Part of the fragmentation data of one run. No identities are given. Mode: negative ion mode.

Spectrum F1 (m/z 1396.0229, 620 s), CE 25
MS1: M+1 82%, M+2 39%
msms = {722.516: 37, 672.501: 28, 539.633: 2, 466.865: 2, 436.284: 24, 418.278: 5, 303.234: 100, 301.949: 4, 259.245: 8, 253.218: 84, 140.011: 4}

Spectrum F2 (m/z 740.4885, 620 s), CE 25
msms = {672.503: 5, 478.297: 3, 452.280: 5, 307.265: 2, 305.250: 100, 283.266: 5, 281.250: 44, 279.234: 62, 277.218: 14, 255.234: 35, 253.218: 21, 196.037: 3, 140.011: 6}

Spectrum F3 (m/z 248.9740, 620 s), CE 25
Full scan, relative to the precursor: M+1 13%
msms = {248.974: 100, 78.930: 1}

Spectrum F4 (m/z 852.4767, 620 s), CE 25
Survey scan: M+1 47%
msms = {852.473: 100, 792.578: 7, 520.238: 64, 436.284: 7, 433.193: 33, 402.800: 6, 330.255: 7, 329.249: 11, 303.235: 34, 279.992: 6, 259.245: 8, 223.964: 15, 217.865: 6, 164.927: 9}

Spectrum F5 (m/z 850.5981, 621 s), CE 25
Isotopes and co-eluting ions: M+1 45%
msms = {790.580: 62, 748.433: 5, 480.344: 5, 478.333: 10, 461.498: 4, 426.090: 5, 357.280: 6, 329.250: 100, 327.235: 40, 283.243: 12}

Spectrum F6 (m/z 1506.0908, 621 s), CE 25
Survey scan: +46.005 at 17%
msms = {1120.556: 3, 728.952: 3, 722.516: 42, 672.502: 9, 436.283: 18, 418.276: 7, 303.234: 100, 301.893: 5, 286.659: 3, 259.244: 9, 253.218: 36, 195.724: 3, 140.010: 3, 78.958: 3}

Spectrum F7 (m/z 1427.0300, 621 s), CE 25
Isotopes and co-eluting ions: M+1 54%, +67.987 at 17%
msms = {994.921: 6, 723.521: 26, 722.519: 23, 703.516: 10, 702.515: 19, 436.283: 13, 304.237: 29, 303.234: 100, 269.249: 6, 268.238: 9, 267.234: 40, 259.246: 6, 255.234: 17, 253.219: 20}

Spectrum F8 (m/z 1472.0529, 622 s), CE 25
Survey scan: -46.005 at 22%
msms = {748.533: 38, 722.516: 33, 462.301: 2, 436.285: 17, 418.275: 8, 329.250: 58, 303.234: 100, 285.260: 4, 259.243: 7, 140.012: 2, 78.958: 3}

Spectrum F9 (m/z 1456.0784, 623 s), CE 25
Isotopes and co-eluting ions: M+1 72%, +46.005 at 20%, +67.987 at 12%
msms = {722.516: 42, 436.285: 12, 418.276: 4, 304.238: 4, 303.234: 100, 259.243: 6, 253.218: 5}

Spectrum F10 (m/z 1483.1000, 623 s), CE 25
msms = {749.536: 46, 748.532: 43, 723.520: 17, 722.515: 16, 462.302: 6, 437.290: 7, 436.286: 19, 330.254: 34, 329.250: 91, 304.237: 32, 303.234: 100, 285.260: 5, 259.243: 5, 253.219: 9}

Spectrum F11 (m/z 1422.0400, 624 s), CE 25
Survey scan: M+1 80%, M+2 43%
msms = {748.534: 27, 722.512: 14, 698.520: 8, 672.501: 17, 462.302: 6, 436.283: 16, 429.252: 6, 329.250: 39, 327.374: 5, 303.234: 74, 288.947: 6, 253.246: 6, 253.218: 100}

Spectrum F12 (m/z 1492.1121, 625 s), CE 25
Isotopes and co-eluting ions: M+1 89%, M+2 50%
msms = {761.525: 8, 749.525: 10, 748.528: 59, 722.518: 13, 699.108: 8, 462.296: 10, 436.287: 13, 329.249: 77, 327.237: 12, 304.237: 10, 303.234: 100, 253.219: 8, 217.859: 8, 78.959: 9}

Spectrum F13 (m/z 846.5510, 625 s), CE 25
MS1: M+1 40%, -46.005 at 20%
msms = {825.131: 3, 810.142: 2, 807.128: 2, 655.659: 2, 357.281: 20, 303.233: 3, 281.249: 33, 281.218: 4, 255.234: 2, 112.985: 100, 78.958: 2}

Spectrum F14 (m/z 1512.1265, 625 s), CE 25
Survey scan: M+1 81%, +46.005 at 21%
msms = {778.551: 5, 718.542: 56, 717.591: 2, 716.584: 4, 480.313: 4, 329.251: 3, 303.234: 8, 255.234: 100, 227.202: 3, 168.043: 3}

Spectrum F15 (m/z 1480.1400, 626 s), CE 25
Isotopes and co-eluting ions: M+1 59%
msms = {1188.835: 6, 749.533: 64, 748.532: 69, 716.582: 12, 715.581: 7, 462.300: 11, 436.284: 18, 330.253: 37, 329.250: 100, 304.239: 30, 303.234: 95, 285.261: 7, 281.251: 10, 267.234: 7}

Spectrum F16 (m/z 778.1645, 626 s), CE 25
msms = {718.542: 26, 480.312: 4, 255.234: 100, 227.201: 3}

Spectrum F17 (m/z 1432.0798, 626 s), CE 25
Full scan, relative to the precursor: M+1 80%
msms = {753.139: 2, 698.514: 17, 672.500: 15, 511.128: 3, 462.300: 4, 436.286: 3, 281.250: 5, 253.218: 100, 113.967: 2}

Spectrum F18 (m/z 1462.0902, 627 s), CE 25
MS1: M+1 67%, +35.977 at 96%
msms = {953.066: 5, 728.526: 47, 702.508: 11, 658.904: 6, 472.149: 5, 374.732: 5, 301.950: 16, 281.250: 71, 267.234: 100, 253.218: 17, 140.012: 5}

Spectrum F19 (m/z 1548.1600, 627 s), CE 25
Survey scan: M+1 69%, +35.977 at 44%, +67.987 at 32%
msms = {1142.866: 16, 754.581: 32, 749.528: 19, 744.558: 51, 728.563: 59, 718.541: 42, 695.124: 16, 585.435: 14, 305.249: 22, 281.250: 68, 279.235: 100, 255.233: 96, 253.218: 19, 104.681: 13}

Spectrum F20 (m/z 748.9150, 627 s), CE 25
msms = {688.534: 4, 462.301: 15, 444.291: 4, 436.285: 11, 418.278: 4, 330.253: 10, 329.250: 79, 304.238: 15, 303.234: 100, 285.258: 6, 259.244: 7, 241.218: 13, 196.038: 4, 140.011: 6}

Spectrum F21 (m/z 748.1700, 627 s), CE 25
msms = {688.530: 5, 462.301: 13, 444.290: 4, 436.284: 12, 418.276: 4, 329.250: 77, 303.234: 100, 285.259: 6, 259.243: 7, 255.233: 2, 241.218: 9, 196.038: 2, 140.011: 2, 78.958: 2}

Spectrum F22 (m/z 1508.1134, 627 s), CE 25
msms = {774.544: 6, 748.531: 80, 715.580: 5, 688.529: 4, 462.302: 17, 444.290: 5, 436.283: 9, 329.250: 83, 303.234: 100, 285.260: 5, 281.250: 5, 259.244: 7, 255.234: 6, 241.218: 4}

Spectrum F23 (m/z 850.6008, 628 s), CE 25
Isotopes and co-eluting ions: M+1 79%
msms = {790.582: 91, 744.557: 87, 480.347: 18, 374.990: 12, 343.266: 41, 329.250: 70, 327.234: 73, 283.245: 32, 281.249: 96, 256.883: 11, 255.234: 100}

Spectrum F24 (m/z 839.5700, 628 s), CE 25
msms = {779.583: 84, 752.538: 35, 420.262: 28, 419.259: 35, 330.254: 15, 329.252: 12, 306.253: 64, 305.250: 100, 304.240: 18, 303.233: 36, 284.268: 32, 283.265: 51, 152.996: 35, 78.958: 22}

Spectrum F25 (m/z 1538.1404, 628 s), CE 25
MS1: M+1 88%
msms = {804.580: 2, 778.554: 2, 744.558: 44, 718.543: 42, 717.586: 4, 716.584: 4, 480.314: 5, 281.250: 44, 255.234: 100, 227.202: 2, 168.042: 2}

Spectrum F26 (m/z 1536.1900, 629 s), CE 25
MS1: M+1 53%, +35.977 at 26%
msms = {775.549: 8, 774.545: 4, 745.561: 8, 744.556: 9, 716.727: 3, 716.582: 93, 715.578: 100, 330.255: 10, 329.251: 15, 282.253: 5, 281.249: 17, 255.234: 12, 168.043: 17, 78.958: 9}

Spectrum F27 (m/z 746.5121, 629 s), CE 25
msms = {482.318: 3, 481.315: 4, 327.235: 3, 283.256: 43, 282.253: 100, 281.250: 88, 257.240: 22, 256.237: 61, 255.234: 61, 224.070: 3, 168.043: 6}

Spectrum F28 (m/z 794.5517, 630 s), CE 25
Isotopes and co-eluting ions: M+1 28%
msms = {744.559: 29, 480.314: 4, 405.723: 3, 305.250: 33, 303.235: 11, 283.265: 4, 281.250: 100, 274.972: 4, 255.234: 45, 168.043: 5, 166.844: 3, 78.958: 3}

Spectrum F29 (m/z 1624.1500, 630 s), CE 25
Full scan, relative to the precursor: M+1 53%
msms = {1387.600: 9, 864.574: 100, 863.566: 71, 777.553: 14, 725.251: 9, 419.261: 17, 339.861: 9, 297.039: 8, 283.267: 37, 281.249: 35, 241.013: 26, 223.003: 9, 152.996: 11, 78.958: 11}

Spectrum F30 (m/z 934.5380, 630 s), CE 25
msms = {888.646: 74, 726.593: 13, 708.587: 8, 564.540: 17, 263.999: 4, 179.057: 15, 174.956: 100, 161.045: 12, 146.961: 36, 143.035: 7, 119.035: 15, 113.024: 15, 101.024: 33, 89.024: 38}

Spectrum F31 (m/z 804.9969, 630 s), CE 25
msms = {745.562: 14, 744.558: 24, 480.311: 4, 282.253: 14, 281.250: 100, 256.237: 5, 255.234: 49, 168.043: 3}

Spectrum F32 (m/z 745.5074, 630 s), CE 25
msms = {481.315: 4, 480.312: 3, 282.253: 76, 281.250: 100, 256.237: 32, 255.234: 52, 224.070: 3, 168.043: 5}

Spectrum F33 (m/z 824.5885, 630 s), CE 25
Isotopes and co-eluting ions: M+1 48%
msms = {764.566: 31, 543.154: 3, 478.335: 15, 460.324: 7, 420.362: 4, 303.234: 100, 259.244: 7, 255.236: 6, 229.738: 4, 141.847: 3}

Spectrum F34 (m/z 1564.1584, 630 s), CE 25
msms = {804.581: 3, 745.563: 2, 744.558: 86, 480.312: 5, 281.250: 100, 255.234: 47, 168.043: 2}

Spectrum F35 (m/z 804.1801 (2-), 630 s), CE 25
msms = {744.558: 90, 480.311: 5, 281.250: 100, 255.234: 47}

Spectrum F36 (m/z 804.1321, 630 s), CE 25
msms = {744.558: 42, 480.313: 5, 281.250: 100, 255.234: 47, 168.043: 3}

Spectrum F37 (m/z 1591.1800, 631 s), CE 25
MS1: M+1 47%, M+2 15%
msms = {771.577: 22, 770.573: 21, 745.561: 19, 744.558: 21, 506.330: 3, 282.253: 23, 281.250: 100, 256.237: 4, 255.234: 17, 168.042: 2}

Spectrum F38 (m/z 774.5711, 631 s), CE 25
msms = {714.548: 34, 464.318: 4, 462.301: 13, 446.307: 3, 444.287: 7, 329.250: 100, 285.260: 8, 281.250: 16, 267.234: 70, 255.234: 5, 253.218: 14, 241.218: 4}

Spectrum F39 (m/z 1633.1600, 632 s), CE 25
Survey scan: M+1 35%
msms = {745.570: 7, 744.571: 4, 386.761: 3, 367.837: 3, 281.249: 7, 278.639: 3, 255.233: 3, 215.572: 3, 215.131: 3, 160.480: 3, 112.985: 100, 77.192: 3}

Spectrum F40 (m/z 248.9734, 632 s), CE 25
msms = {248.974: 100, 84.559: 1}

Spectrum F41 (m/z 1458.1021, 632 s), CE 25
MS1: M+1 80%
msms = {698.513: 54, 436.286: 9, 281.251: 5, 279.234: 100, 253.219: 48, 219.222: 3, 156.874: 3, 109.976: 3}

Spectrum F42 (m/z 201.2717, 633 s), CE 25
msms = {185.712: 76, 177.442: 100}

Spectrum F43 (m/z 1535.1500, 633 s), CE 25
msms = {775.552: 18, 774.549: 11, 745.557: 20, 744.562: 25, 715.575: 100, 714.543: 17, 330.254: 13, 329.250: 43, 301.901: 13, 282.254: 9, 281.249: 54, 267.234: 25, 255.234: 14, 168.043: 10}

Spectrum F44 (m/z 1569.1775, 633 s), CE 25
msms = {1067.025: 7, 748.574: 24, 747.568: 56, 746.564: 71, 745.563: 42, 744.553: 15, 284.259: 15, 283.255: 46, 282.253: 100, 281.250: 91, 257.239: 16, 256.237: 37, 255.233: 36, 144.725: 7}

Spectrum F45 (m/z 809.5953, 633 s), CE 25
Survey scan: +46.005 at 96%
msms = {749.574: 75, 748.568: 16, 747.560: 14, 285.262: 18, 284.259: 47, 283.256: 88, 282.254: 100, 281.249: 63, 258.244: 17, 257.240: 31, 256.238: 44, 255.233: 26, 228.842: 9, 217.831: 11}

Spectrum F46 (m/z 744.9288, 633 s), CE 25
msms = {480.312: 4, 282.253: 9, 281.250: 100, 256.237: 3, 255.234: 39, 168.043: 3}

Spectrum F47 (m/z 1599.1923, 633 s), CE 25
msms = {1147.956: 29, 1069.331: 28, 779.581: 47, 745.559: 54, 744.566: 34, 306.598: 26, 306.255: 36, 305.250: 64, 282.254: 39, 281.250: 100, 255.233: 44, 235.469: 25, 195.189: 25, 95.444: 26}

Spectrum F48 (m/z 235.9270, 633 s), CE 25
msms = {170.925: 49, 103.919: 100}

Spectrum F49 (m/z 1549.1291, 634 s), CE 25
msms = {789.555: 47, 788.551: 48, 702.518: 64, 701.517: 73, 437.268: 28, 420.263: 22, 419.258: 65, 417.243: 12, 284.270: 30, 283.266: 100, 282.254: 19, 281.250: 58, 152.995: 57, 78.958: 45}

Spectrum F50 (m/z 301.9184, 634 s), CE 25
msms = {148.331: 73, 146.673: 100, 127.370: 90, 92.019: 74, 77.339: 91}

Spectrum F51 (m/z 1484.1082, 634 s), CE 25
msms = {1440.442: 12, 1406.374: 11, 1360.912: 14, 1204.842: 11, 818.969: 12, 724.534: 44, 722.517: 14, 698.517: 21, 303.234: 90, 290.088: 13, 279.234: 100, 253.219: 20, 231.046: 12, 87.008: 12}

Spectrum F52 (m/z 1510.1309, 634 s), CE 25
msms = {750.548: 47, 749.538: 20, 748.534: 12, 744.565: 35, 690.548: 44, 330.254: 9, 329.250: 100, 304.236: 12, 303.233: 42, 281.250: 58, 255.234: 31, 241.218: 24, 214.290: 10, 214.270: 16}

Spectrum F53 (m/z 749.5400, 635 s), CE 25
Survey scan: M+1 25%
msms = {749.533: 57, 463.307: 13, 462.303: 13, 437.289: 10, 436.287: 10, 330.253: 74, 329.250: 75, 304.238: 85, 303.234: 100, 283.259: 16, 282.253: 13, 259.245: 12, 255.234: 13, 241.219: 10}

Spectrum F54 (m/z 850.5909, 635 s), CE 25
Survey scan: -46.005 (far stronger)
msms = {790.579: 14, 744.560: 55, 480.314: 4, 329.250: 25, 303.233: 7, 281.250: 100, 255.234: 35, 224.070: 3, 168.042: 3, 89.023: 3, 88.058: 2}

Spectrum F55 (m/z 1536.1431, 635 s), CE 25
msms = {776.558: 24, 775.546: 35, 745.565: 10, 744.562: 37, 716.570: 48, 715.574: 35, 330.255: 11, 329.252: 39, 282.252: 19, 281.249: 100, 267.234: 14, 255.234: 33, 253.219: 14, 241.219: 17}

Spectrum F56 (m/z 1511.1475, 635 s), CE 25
msms = {751.548: 47, 750.543: 51, 745.558: 30, 744.560: 25, 691.550: 27, 690.548: 34, 330.253: 20, 329.250: 100, 304.237: 18, 303.234: 46, 282.253: 21, 281.250: 54, 255.234: 30, 241.217: 27}

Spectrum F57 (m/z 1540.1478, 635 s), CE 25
msms = {745.561: 72, 494.039: 46, 301.954: 74, 282.253: 64, 281.250: 55, 255.233: 100, 233.774: 47, 87.904: 41}

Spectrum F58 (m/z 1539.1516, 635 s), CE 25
msms = {745.559: 30, 744.557: 32, 719.547: 30, 718.545: 21, 648.304: 14, 301.968: 19, 282.254: 29, 281.250: 100, 256.237: 42, 255.234: 98, 209.030: 14, 145.574: 16, 120.888: 15, 77.121: 14}

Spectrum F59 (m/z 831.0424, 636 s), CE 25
msms = {771.578: 10, 770.574: 14, 506.327: 3, 282.253: 18, 281.250: 100, 168.043: 2}

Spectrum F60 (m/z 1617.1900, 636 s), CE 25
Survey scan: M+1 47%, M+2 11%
msms = {771.577: 34, 770.574: 36, 506.326: 4, 282.253: 26, 281.250: 100, 253.218: 2, 168.043: 2}

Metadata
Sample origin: Homo sapiens
Acquired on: ABI Sciex 6600 TripleTOF
Preparation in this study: Cells washed with PBS, extracted with cold methanol/acetonitrile (1:1), dried, redissolved in acetonitrile/water; HILIC (BEH Amide) with ammonium acetate/hydroxide and acetonitrile gradient; AB Sciex 6600 TripleTOF, positive and negative modes.
Sample: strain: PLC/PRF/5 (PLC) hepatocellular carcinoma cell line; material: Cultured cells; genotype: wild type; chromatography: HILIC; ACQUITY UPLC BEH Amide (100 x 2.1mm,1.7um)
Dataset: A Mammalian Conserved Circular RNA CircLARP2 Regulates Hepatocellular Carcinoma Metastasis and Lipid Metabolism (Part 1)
